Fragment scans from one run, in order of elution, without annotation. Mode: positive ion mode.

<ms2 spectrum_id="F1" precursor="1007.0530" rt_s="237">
<mz_array>166.092 226.125 263.146 268.148 323.179 325.171 585.318 586.322 700.399 714.901 875.484 875.986 878.450 1007.053</mz_array>
<intensity_array>7 11 37 11 24 6 80 31 7 7 10 11 8 999</intensity_array>
</ms2>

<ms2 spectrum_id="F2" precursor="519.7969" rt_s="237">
<mz_array>70.068 86.098 89.062 110.074 132.104 133.090 136.080 166.064 197.134 207.130 215.144 235.125 398.191 459.246</mz_array>
<intensity_array>111 375 145 205 190 171 143 139 121 329 436 999 175 223</intensity_array>
</ms2>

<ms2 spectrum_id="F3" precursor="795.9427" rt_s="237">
<mz_array>70.068 212.146 226.125 229.161 263.146 264.148 295.183 323.179 324.183 474.256 585.317 586.320 664.873 725.393</mz_array>
<intensity_array>104 88 124 111 999 167 60 315 71 126 520 182 71 69</intensity_array>
</ms2>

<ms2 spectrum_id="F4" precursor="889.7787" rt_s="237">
<mz_array>136.078 147.081 226.124 227.109 233.135 244.136 245.139 261.130 278.156 355.168 389.193 614.307 632.322 857.435</mz_array>
<intensity_array>87 171 193 135 119 999 145 86 102 272 353 111 90 134</intensity_array>
</ms2>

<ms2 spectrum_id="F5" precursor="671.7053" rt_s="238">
<mz_array>70.067 195.118 212.145 226.124 252.141 263.146 264.148 323.179 496.772 573.807 574.308 574.812 664.879 665.381</mz_array>
<intensity_array>256 96 152 119 79 999 156 194 75 194 149 79 216 147</intensity_array>
</ms2>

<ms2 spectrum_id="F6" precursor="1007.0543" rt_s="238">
<mz_array>226.124 263.146 268.147 323.181 389.194 578.329 585.318 586.321 714.396 714.898 875.486 875.988 933.514 1007.054</mz_array>
<intensity_array>23 47 13 29 8 10 92 33 9 9 12 18 10 999</intensity_array>
</ms2>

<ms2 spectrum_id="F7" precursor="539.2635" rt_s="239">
<mz_array>70.068 120.084 231.119 249.130 263.146 264.149</mz_array>
<intensity_array>85 153 98 266 999 184</intensity_array>
</ms2>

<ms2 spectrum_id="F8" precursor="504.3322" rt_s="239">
<mz_array>70.067 87.047 89.063 101.062 102.068 120.085 129.108 133.089 177.118 349.195 393.223 437.246 449.246 493.274</mz_array>
<intensity_array>140 139 691 77 77 149 93 999 293 108 107 124 100 100</intensity_array>
</ms2>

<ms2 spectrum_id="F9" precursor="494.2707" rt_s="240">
<mz_array>86.100 110.075 136.080 155.086 166.065 197.109 207.130 208.077 225.104 226.107 235.126 240.177 372.176 424.717</mz_array>
<intensity_array>349 641 300 284 174 213 216 252 999 123 358 136 324 182</intensity_array>
</ms2>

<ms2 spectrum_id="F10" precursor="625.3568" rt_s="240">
<mz_array>116.074 120.084 126.059 155.086 195.118 226.125 233.137 338.208 386.737 438.246 535.302 540.019 622.044 623.047</mz_array>
<intensity_array>89 183 67 71 127 85 105 123 114 93 79 117 999 246</intensity_array>
</ms2>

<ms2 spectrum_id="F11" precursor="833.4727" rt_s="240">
<mz_array>116.074 120.084 226.125 323.181 338.210 341.192 386.736 420.235 435.265 438.246 535.300 614.344 623.024 811.462</mz_array>
<intensity_array>645 497 607 493 647 495 918 521 488 999 581 603 449 446</intensity_array>
</ms2>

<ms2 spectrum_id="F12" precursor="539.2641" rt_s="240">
<mz_array>70.068 120.085 186.096 231.119 249.130 250.130 263.146 264.148 277.125</mz_array>
<intensity_array>179 225 50 84 247 41 999 164 66</intensity_array>
</ms2>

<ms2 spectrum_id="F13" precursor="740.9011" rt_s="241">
<mz_array>110.074 155.087 197.110 208.078 225.104 235.125 268.173 372.178 424.718 470.309 501.223 614.310 640.333 740.901</mz_array>
<intensity_array>222 193 242 216 999 268 369 253 170 237 287 182 150 313</intensity_array>
</ms2>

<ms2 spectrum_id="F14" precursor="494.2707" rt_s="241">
<mz_array>86.099 110.075 136.080 152.086 155.086 166.066 197.109 207.130 208.078 225.104 226.107 235.125 372.176 424.717</mz_array>
<intensity_array>339 617 334 147 312 192 249 200 238 999 134 289 288 183</intensity_array>
</ms2>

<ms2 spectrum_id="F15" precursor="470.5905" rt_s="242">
<mz_array>86.099 110.075 132.106 136.079 155.086 166.066 197.108 207.129 208.077 225.104 226.106 235.125 372.177 424.718</mz_array>
<intensity_array>344 596 302 300 206 147 179 185 255 999 116 281 300 209</intensity_array>
</ms2>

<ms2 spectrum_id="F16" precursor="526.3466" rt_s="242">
<mz_array>86.099 89.063 101.063 110.074 120.085 132.106 133.090 134.094 136.080 177.117 226.126 481.280 523.320 524.327</mz_array>
<intensity_array>189 833 142 247 172 172 999 126 407 443 112 107 353 149</intensity_array>
</ms2>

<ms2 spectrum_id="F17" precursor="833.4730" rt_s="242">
<mz_array>116.074 120.084 226.125 323.182 341.193 386.736 420.236 435.265 438.248 535.301 614.349 623.022 811.462 811.966</mz_array>
<intensity_array>822 571 676 562 491 882 663 808 999 516 525 510 593 546</intensity_array>
</ms2>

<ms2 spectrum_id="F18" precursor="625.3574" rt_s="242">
<mz_array>120.085 478.000 540.020 558.032 622.045 623.048</mz_array>
<intensity_array>50 48 139 47 999 243</intensity_array>
</ms2>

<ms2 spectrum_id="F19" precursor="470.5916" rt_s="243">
<mz_array>86.099 110.075 132.106 136.080 155.086 166.066 167.097 197.109 207.130 208.078 225.105 235.126 372.178 424.718</mz_array>
<intensity_array>451 714 300 321 170 216 135 258 214 235 999 323 312 141</intensity_array>
</ms2>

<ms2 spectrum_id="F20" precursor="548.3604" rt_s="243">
<mz_array>87.047 89.063 101.063 133.090 134.093 145.090 177.117 189.118 221.145 393.222 437.247 481.275 525.304 537.305</mz_array>
<intensity_array>89 612 119 999 77 116 318 60 96 69 100 79 56 67</intensity_array>
</ms2>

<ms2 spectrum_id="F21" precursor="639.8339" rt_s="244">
<mz_array>70.068 136.079 212.146 226.125 233.134 263.147 264.150 323.180 333.072 436.269 462.285 505.330 533.323 585.320</mz_array>
<intensity_array>140 95 94 81 103 999 152 209 531 84 98 122 225 135</intensity_array>
</ms2>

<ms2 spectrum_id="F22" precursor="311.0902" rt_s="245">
<mz_array>92.053 108.048 127.054 141.057 154.066 155.074 156.016 156.082 157.084 173.064 218.029 230.087 245.111 311.089</mz_array>
<intensity_array>222 468 48 48 135 83 428 999 51 127 108 56 120 176</intensity_array>
</ms2>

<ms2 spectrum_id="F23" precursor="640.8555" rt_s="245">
<mz_array>70.068 136.080 212.146 226.125 233.135 252.142 263.147 264.150 323.181 333.072 462.286 505.327 533.324 585.317</mz_array>
<intensity_array>141 71 93 111 78 72 999 156 182 467 95 103 189 112</intensity_array>
</ms2>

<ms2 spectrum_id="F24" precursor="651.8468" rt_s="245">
<mz_array>70.068 136.080 212.146 226.126 233.136 252.142 261.131 263.147 264.150 323.181 505.327 533.324 570.313 585.317</mz_array>
<intensity_array>135 216 68 80 152 79 93 999 196 172 85 150 112 125</intensity_array>
</ms2>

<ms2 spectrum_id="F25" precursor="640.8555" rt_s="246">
<mz_array>70.067 136.080 212.145 226.125 233.136 263.147 264.150 323.180 436.268 462.285 505.327 533.324 534.325 585.321</mz_array>
<intensity_array>174 101 115 112 81 999 186 228 73 80 123 222 72 102</intensity_array>
</ms2>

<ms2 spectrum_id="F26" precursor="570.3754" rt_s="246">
<mz_array>87.047 89.063 101.063 120.085 131.073 133.090 134.095 145.090 177.117 221.146 323.181 437.250 525.302 567.354</mz_array>
<intensity_array>92 671 83 93 75 999 97 121 345 91 123 84 93 192</intensity_array>
</ms2>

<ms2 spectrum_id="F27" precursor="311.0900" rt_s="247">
<mz_array>92.053 108.048 110.076 154.067 155.072 156.016 156.081 157.084 173.064 218.031 230.089 245.113 294.251 311.089</mz_array>
<intensity_array>217 366 62 148 106 507 999 91 213 59 62 101 71 127</intensity_array>
</ms2>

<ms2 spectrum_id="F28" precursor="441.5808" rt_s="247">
<mz_array>86.099 91.057 110.075 120.084 132.106 136.080 207.130 212.126 235.126 257.147 285.143 396.180 398.191 414.190</mz_array>
<intensity_array>320 118 999 125 189 759 110 119 172 268 383 283 104 268</intensity_array>
</ms2>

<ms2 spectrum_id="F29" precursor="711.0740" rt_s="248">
<mz_array>70.068 116.074 120.085 126.059 195.119 226.126 323.181 420.236 438.248 460.271 535.303 614.346 632.359 670.412</mz_array>
<intensity_array>380 774 616 379 630 559 479 387 999 432 888 482 563 464</intensity_array>
</ms2>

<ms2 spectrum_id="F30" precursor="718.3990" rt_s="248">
<mz_array>70.068 116.075 120.085 126.059 195.119 226.126 263.148 323.181 420.237 438.247 535.303 614.349 632.357 670.412</mz_array>
<intensity_array>523 939 817 518 767 567 894 527 495 999 950 554 520 559</intensity_array>
</ms2>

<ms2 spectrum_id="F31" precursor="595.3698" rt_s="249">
<mz_array>87.048 89.063 101.063 131.075 133.090 134.093 145.091 177.118 221.146 233.171 437.250 481.274 525.306 581.334</mz_array>
<intensity_array>107 719 88 66 999 93 123 445 67 67 58 67 95 59</intensity_array>
</ms2>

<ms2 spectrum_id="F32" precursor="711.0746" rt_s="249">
<mz_array>86.100 116.075 120.085 126.059 155.087 195.119 226.127 438.249 460.269 535.304 557.323 614.351 632.361 670.410</mz_array>
<intensity_array>422 630 609 479 379 700 699 999 390 745 387 382 444 405</intensity_array>
</ms2>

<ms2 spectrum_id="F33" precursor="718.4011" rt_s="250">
<mz_array>70.068 116.074 120.085 126.059 155.086 195.119 226.126 323.182 420.238 438.248 460.271 535.303 614.350 670.412</mz_array>
<intensity_array>453 946 668 513 407 640 645 448 389 999 481 858 453 491</intensity_array>
</ms2>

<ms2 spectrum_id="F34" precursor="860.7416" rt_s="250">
<mz_array>116.074 126.059 195.119 197.135 226.125 318.155 438.248 535.303 557.325 614.351 632.358 711.919 729.414 730.415</mz_array>
<intensity_array>545 469 810 504 548 547 973 999 551 582 559 451 913 487</intensity_array>
</ms2>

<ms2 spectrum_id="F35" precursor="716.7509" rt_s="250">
<mz_array>70.068 116.074 120.085 126.060 155.087 195.118 211.151 226.127 438.248 460.270 535.302 614.351 632.360 670.413</mz_array>
<intensity_array>541 992 829 666 488 661 588 609 999 550 965 616 676 639</intensity_array>
</ms2>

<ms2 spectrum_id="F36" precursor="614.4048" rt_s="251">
<mz_array>87.048 89.063 101.063 131.075 133.090 134.094 145.091 177.119 221.146 481.277 569.337 581.336 611.381 612.381</mz_array>
<intensity_array>98 646 128 80 999 72 146 420 90 86 70 64 208 95</intensity_array>
</ms2>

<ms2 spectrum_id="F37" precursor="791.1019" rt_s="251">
<mz_array>127.091 155.087 217.141 302.159 320.171 323.181 359.183 377.195 378.195 621.321 622.326 700.405 714.404 714.906</mz_array>
<intensity_array>208 679 218 245 999 215 246 674 200 491 205 232 441 416</intensity_array>
</ms2>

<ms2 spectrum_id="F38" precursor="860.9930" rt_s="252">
<mz_array>70.068 116.074 126.059 195.119 226.126 233.137 318.156 323.183 438.248 535.303 614.352 632.360 711.920 729.414</mz_array>
<intensity_array>507 446 529 633 516 451 583 427 861 999 481 578 474 848</intensity_array>
</ms2>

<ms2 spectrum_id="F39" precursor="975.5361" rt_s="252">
<mz_array>127.091 155.086 212.110 302.161 320.170 323.182 377.197 378.199 474.254 621.321 622.326 943.494 944.503 975.538</mz_array>
<intensity_array>182 228 207 291 864 289 835 168 402 999 420 468 379 886</intensity_array>
</ms2>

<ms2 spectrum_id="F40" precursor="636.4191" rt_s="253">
<mz_array>87.047 89.063 101.064 131.075 133.091 134.094 136.081 145.091 175.102 177.118 221.146 481.279 525.305 569.333</mz_array>
<intensity_array>116 740 106 70 999 96 59 106 72 460 116 58 74 69</intensity_array>
</ms2>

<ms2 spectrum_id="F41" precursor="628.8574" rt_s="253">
<mz_array>86.100 89.063 110.075 120.085 133.091 203.147 207.131 235.127 236.130 249.133 268.175 277.128 301.140 398.197</mz_array>
<intensity_array>830 322 243 956 293 531 476 999 189 801 241 758 185 273</intensity_array>
</ms2>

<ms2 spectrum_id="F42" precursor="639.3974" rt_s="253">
<mz_array>87.049 89.063 101.064 120.084 133.091 134.094 145.091 175.104 177.118 189.119 221.146 283.185 525.304 569.330</mz_array>
<intensity_array>65 601 100 64 999 57 100 59 386 60 78 53 61 60</intensity_array>
</ms2>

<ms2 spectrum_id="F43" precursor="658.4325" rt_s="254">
<mz_array>87.047 89.063 101.063 131.075 133.091 134.094 145.091 175.103 177.118 221.145 525.303 569.333 655.408 656.414</mz_array>
<intensity_array>95 583 84 80 999 71 115 71 463 109 49 80 127 63</intensity_array>
</ms2>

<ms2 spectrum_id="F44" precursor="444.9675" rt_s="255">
<mz_array>80.058 87.049 89.063 101.065 133.091 134.092 145.090 155.102 177.118 349.196 361.198 393.223 437.248 442.260</mz_array>
<intensity_array>100 94 812 95 999 144 211 92 333 105 105 104 226 106</intensity_array>
</ms2>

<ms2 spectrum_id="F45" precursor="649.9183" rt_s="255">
<mz_array>87.048 89.063 103.079 120.085 129.109 133.091 134.094 136.081 147.106 177.118 195.118 279.144 323.180 376.198</mz_array>
<intensity_array>131 459 317 194 145 999 135 108 218 540 132 220 129 166</intensity_array>
</ms2>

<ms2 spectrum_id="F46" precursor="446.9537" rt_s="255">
<mz_array>80.057 87.048 89.063 101.063 102.071 103.042 124.083 131.074 133.090 136.079 145.092 177.120 393.223 437.249</mz_array>
<intensity_array>118 297 936 234 222 173 86 121 999 150 78 352 151 205</intensity_array>
</ms2>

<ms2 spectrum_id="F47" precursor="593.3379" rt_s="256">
<mz_array>86.100 110.075 120.085 132.106 155.087 166.067 207.131 235.127 236.130 249.132 273.143 277.128 398.197 399.273</mz_array>
<intensity_array>222 159 999 182 138 129 220 933 133 590 148 525 225 144</intensity_array>
</ms2>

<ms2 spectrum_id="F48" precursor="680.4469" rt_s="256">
<mz_array>87.048 89.063 101.063 133.091 134.094 145.091 175.101 177.118 189.118 221.146 239.157 481.280 569.331 613.361</mz_array>
<intensity_array>86 571 90 999 80 112 58 461 48 127 43 45 48 63</intensity_array>
</ms2>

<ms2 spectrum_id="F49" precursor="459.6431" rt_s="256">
<mz_array>87.049 89.064 102.072 124.086 133.090 134.093 145.092 177.119 221.146 349.197 393.218 405.224 437.248 449.249</mz_array>
<intensity_array>157 947 151 96 999 89 108 392 103 91 86 80 136 108</intensity_array>
</ms2>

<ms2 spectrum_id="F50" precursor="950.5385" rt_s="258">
<mz_array>116.075 195.120 226.126 318.156 430.260 438.249 458.255 535.305 557.325 614.351 632.361 729.417 730.421 941.046</mz_array>
<intensity_array>370 369 383 428 435 820 634 764 390 481 647 999 416 331</intensity_array>
</ms2>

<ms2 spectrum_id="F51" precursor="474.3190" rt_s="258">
<mz_array>73.032 87.047 89.063 101.063 102.072 133.091 145.091 177.118 305.169 349.196 361.193 393.224 437.249 449.254</mz_array>
<intensity_array>79 104 852 71 60 999 125 372 65 58 59 132 124 107</intensity_array>
</ms2>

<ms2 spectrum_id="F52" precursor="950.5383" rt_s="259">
<mz_array>116.075 195.120 226.126 318.156 420.238 430.260 438.249 458.255 535.306 557.326 614.351 632.360 729.418 730.420</mz_array>
<intensity_array>473 422 442 497 395 547 897 668 927 527 488 640 999 466</intensity_array>
</ms2>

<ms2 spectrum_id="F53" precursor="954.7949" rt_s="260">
<mz_array>116.075 155.087 195.120 226.126 318.156 331.188 430.259 438.250 458.256 535.305 557.326 632.360 729.416 941.046</mz_array>
<intensity_array>501 451 541 445 457 512 778 914 947 788 506 591 999 443</intensity_array>
</ms2>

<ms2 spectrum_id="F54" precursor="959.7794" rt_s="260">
<mz_array>70.068 116.075 126.060 167.124 195.120 331.187 359.183 376.201 430.260 438.249 458.254 473.255 535.306 729.418</mz_array>
<intensity_array>284 342 420 280 514 447 347 360 702 403 999 408 451 526</intensity_array>
</ms2>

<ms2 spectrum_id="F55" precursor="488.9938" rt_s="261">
<mz_array>73.031 80.058 87.047 89.063 101.063 102.071 124.084 133.090 145.091 146.098 177.119 437.252 449.250 481.273</mz_array>
<intensity_array>84 74 149 629 77 159 131 999 118 85 353 89 90 78</intensity_array>
</ms2>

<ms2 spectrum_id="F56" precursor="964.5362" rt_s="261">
<mz_array>126.060 195.120 279.143 323.182 331.189 376.199 430.259 458.255 473.254 474.258 570.311 667.366 668.371 861.475</mz_array>
<intensity_array>294 245 353 243 217 999 268 305 859 419 515 559 220 485</intensity_array>
</ms2>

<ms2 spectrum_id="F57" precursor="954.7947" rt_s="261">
<mz_array>116.075 155.087 195.119 318.155 430.259 438.248 458.254 535.304 614.350 632.361 729.415 730.419 940.543 941.044</mz_array>
<intensity_array>470 413 536 645 690 836 840 873 490 575 999 539 427 392</intensity_array>
</ms2>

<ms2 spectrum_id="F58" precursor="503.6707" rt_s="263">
<mz_array>87.048 89.063 101.063 102.072 124.085 133.091 136.080 145.091 177.117 221.146 393.224 437.251 481.278 493.283</mz_array>
<intensity_array>148 789 175 87 132 999 70 67 474 93 131 109 141 66</intensity_array>
</ms2>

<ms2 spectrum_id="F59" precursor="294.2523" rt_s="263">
<mz_array>107.089 120.084 124.109 126.132 150.132 152.148 164.149 222.153 274.227 275.231 276.240 277.239 292.236 294.252</mz_array>
<intensity_array>27 20 28 22 34 40 25 23 124 38 116 18 193 999</intensity_array>
</ms2>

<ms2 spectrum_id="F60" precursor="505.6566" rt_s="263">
<mz_array>87.047 89.063 101.064 102.072 120.084 124.084 129.107 133.091 155.106 175.105 177.118 221.147 481.279 493.260</mz_array>
<intensity_array>130 893 138 144 101 123 82 999 88 121 353 118 184 79</intensity_array>
</ms2>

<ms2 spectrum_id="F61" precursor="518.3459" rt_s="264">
<mz_array>87.048 89.063 102.070 124.083 131.076 133.091 144.084 145.090 175.103 177.120 189.118 221.147 437.247 481.276</mz_array>
<intensity_array>183 856 137 83 108 999 68 148 72 440 74 123 71 142</intensity_array>
</ms2>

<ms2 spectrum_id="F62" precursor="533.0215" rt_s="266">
<mz_array>87.048 89.063 101.064 102.070 110.075 124.084 131.075 133.090 145.090 155.105 175.102 177.119 481.279 525.305</mz_array>
<intensity_array>136 651 55 85 71 79 85 999 82 82 70 339 77 75</intensity_array>
</ms2>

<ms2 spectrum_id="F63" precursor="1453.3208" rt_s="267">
<mz_array>420.238 438.250 439.253 535.305 536.308 614.349 632.360 633.364 729.416 730.419 731.423 876.489 1259.375 1259.710</mz_array>
<intensity_array>68 244 66 422 132 147 280 108 999 465 126 107 77 67</intensity_array>
</ms2>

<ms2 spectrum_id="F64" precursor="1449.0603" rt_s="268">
<mz_array>438.249 439.252 535.305 536.307 614.350 632.361 633.364 729.416 730.419 731.422 876.489 1259.039 1259.377 1259.705</mz_array>
<intensity_array>228 58 409 119 144 266 96 999 424 103 120 65 81 61</intensity_array>
</ms2>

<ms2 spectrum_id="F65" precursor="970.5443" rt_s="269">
<mz_array>145.055 163.065 195.120 325.124 438.249 535.304 614.350 632.361 714.403 729.416 875.490 875.991 876.489 941.045</mz_array>
<intensity_array>520 635 531 588 751 749 454 478 454 999 686 654 628 443</intensity_array>
</ms2>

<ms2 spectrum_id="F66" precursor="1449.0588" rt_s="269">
<mz_array>420.239 438.249 439.252 535.305 536.309 614.349 632.360 633.363 729.416 730.418 731.421 876.488 1259.041 1259.371</mz_array>
<intensity_array>57 221 61 385 110 148 262 91 999 405 102 109 62 67</intensity_array>
</ms2>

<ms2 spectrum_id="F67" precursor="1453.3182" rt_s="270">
<mz_array>438.249 439.252 535.305 536.309 614.349 615.351 632.360 633.364 729.415 730.419 731.422 876.487 1259.036 1259.372</mz_array>
<intensity_array>236 67 401 134 150 61 276 104 999 459 113 107 73 67</intensity_array>
</ms2>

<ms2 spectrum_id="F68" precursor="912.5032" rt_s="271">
<mz_array>195.120 217.141 279.145 302.160 323.181 376.198 473.254 474.263 535.305 570.309 667.367 850.470 861.476 862.480</mz_array>
<intensity_array>482 422 500 448 674 939 999 348 375 410 870 660 635 393</intensity_array>
</ms2>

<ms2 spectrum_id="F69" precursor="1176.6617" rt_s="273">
<mz_array>226.126 264.179 323.182 420.235 438.249 535.303 536.308 614.349 632.357 661.389 729.414 730.417 876.484 1024.556</mz_array>
<intensity_array>182 157 185 174 573 616 223 285 440 172 999 531 191 149</intensity_array>
</ms2>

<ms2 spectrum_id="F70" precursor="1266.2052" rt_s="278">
<mz_array>195.120 341.194 438.249 535.306 536.306 614.349 632.359 696.390 697.396 729.415 730.416 860.978 1018.565 1024.553</mz_array>
<intensity_array>129 119 452 552 195 246 392 386 151 999 420 123 166 163</intensity_array>
</ms2>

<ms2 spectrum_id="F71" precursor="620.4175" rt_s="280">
<mz_array>89.063 133.091 331.966 351.967 393.983 413.991 415.982 456.002 457.997 476.011 478.003 540.022 541.025 558.034</mz_array>
<intensity_array>80 222 99 98 192 158 150 235 105 261 397 999 146 379</intensity_array>
</ms2>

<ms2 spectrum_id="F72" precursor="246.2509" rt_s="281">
<mz_array>70.068 88.079 89.080 102.096 106.090 184.215 202.223 228.239 229.246 246.250</mz_array>
<intensity_array>43 184 16 48 66 22 33 235 19 999</intensity_array>
</ms2>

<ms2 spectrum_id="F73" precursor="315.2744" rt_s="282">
<mz_array>149.064 155.149 212.208 213.211</mz_array>
<intensity_array>59 205 999 104</intensity_array>
</ms2>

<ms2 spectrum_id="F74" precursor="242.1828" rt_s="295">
<mz_array>69.072 81.072 83.088 97.104 139.154</mz_array>
<intensity_array>101 44 999 296 45</intensity_array>
</ms2>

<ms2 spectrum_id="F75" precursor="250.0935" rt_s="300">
<mz_array>104.050 105.037 176.067 177.075 178.080 179.093 195.088 203.079 204.085 205.085 206.104 232.083 233.083</mz_array>
<intensity_array>40 222 230 592 195 55 50 565 999 168 52 495 42</intensity_array>
</ms2>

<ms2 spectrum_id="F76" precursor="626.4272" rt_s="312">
<mz_array>89.063 103.077 124.085 133.090 147.107 177.116 479.001 541.019 559.029 623.047 624.050</mz_array>
<intensity_array>130 136 73 185 64 80 51 126 55 999 397</intensity_array>
</ms2>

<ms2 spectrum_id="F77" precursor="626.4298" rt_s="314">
<mz_array>89.063 103.044 133.089 147.105 155.105 177.117 191.131 262.934 478.996 541.027 622.047 623.049 624.049</mz_array>
<intensity_array>172 58 266 94 54 74 55 56 41 107 56 999 419</intensity_array>
</ms2>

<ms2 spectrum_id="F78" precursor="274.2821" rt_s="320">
<mz_array>70.068 71.088 88.079 102.094 106.090 230.255 256.271 257.275 274.282</mz_array>
<intensity_array>25 8 101 41 104 37 185 26 999</intensity_array>
</ms2>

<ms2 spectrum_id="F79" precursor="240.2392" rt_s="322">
<mz_array>81.074 85.104 95.090 109.105 140.075 168.062 183.178 240.239</mz_array>
<intensity_array>39 51 116 96 46 73 105 999</intensity_array>
</ms2>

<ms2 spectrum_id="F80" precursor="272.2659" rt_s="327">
<mz_array>86.063 88.077 100.079 118.091 254.255 255.259 256.270 272.267</mz_array>
<intensity_array>71 45 170 49 999 77 103 86</intensity_array>
</ms2>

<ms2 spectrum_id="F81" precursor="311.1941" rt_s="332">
<mz_array>107.052 111.047 153.059 181.053 191.112 209.123 210.128 237.118</mz_array>
<intensity_array>47 89 213 44 165 999 97 154</intensity_array>
</ms2>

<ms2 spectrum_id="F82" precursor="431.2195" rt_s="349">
<mz_array>105.072 107.088 119.088 133.069 134.071 135.082</mz_array>
<intensity_array>100 108 99 999 67 103</intensity_array>
</ms2>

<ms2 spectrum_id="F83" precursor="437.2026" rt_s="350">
<mz_array>121.042 303.134 304.116 435.293 437.204</mz_array>
<intensity_array>66 143 51 55 999</intensity_array>
</ms2>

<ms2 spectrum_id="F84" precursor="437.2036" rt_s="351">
<mz_array>164.928 259.099 303.127 304.127 305.134 437.202</mz_array>
<intensity_array>13 21 175 33 12 999</intensity_array>
</ms2>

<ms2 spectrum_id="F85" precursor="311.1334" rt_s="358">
<mz_array>110.073 140.919 142.942 268.270 269.280 311.133</mz_array>
<intensity_array>65 75 999 778 59 239</intensity_array>
</ms2>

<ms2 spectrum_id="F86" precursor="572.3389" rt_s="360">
<mz_array>120.959 133.091 142.941 289.151 290.154 291.147 307.163 311.133</mz_array>
<intensity_array>625 91 152 999 115 52 69 625</intensity_array>
</ms2>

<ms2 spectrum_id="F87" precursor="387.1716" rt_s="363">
<mz_array>136.925 154.936 156.933 172.947 174.948 190.957 192.888 261.181 290.854 305.116 323.128 341.138 359.146</mz_array>
<intensity_array>999 813 41 603 44 215 45 69 43 285 206 410 114</intensity_array>
</ms2>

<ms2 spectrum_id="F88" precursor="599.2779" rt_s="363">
<mz_array>142.942 311.133 312.136 313.131 329.145 599.277</mz_array>
<intensity_array>206 999 208 124 44 84</intensity_array>
</ms2>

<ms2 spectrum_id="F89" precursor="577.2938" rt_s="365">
<mz_array>103.077 133.089 142.943 147.104 177.117 311.132 312.136 313.130 329.149</mz_array>
<intensity_array>46 113 220 43 45 999 161 55 98</intensity_array>
</ms2>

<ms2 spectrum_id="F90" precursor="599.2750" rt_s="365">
<mz_array>142.942 311.133 312.137 313.132 329.145 599.278</mz_array>
<intensity_array>196 999 239 132 83 60</intensity_array>
</ms2>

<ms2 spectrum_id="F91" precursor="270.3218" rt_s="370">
<mz_array>107.090 130.160 156.177 158.194 159.198 270.322</mz_array>
<intensity_array>28 37 42 318 49 999</intensity_array>
</ms2>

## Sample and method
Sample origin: Homo sapiens
Instrument: maXis
Extract: methanol
Treatment: before tooth brushing
Time: time point 1
Material: saliva
Study: SEED - Saliva Metabolomics
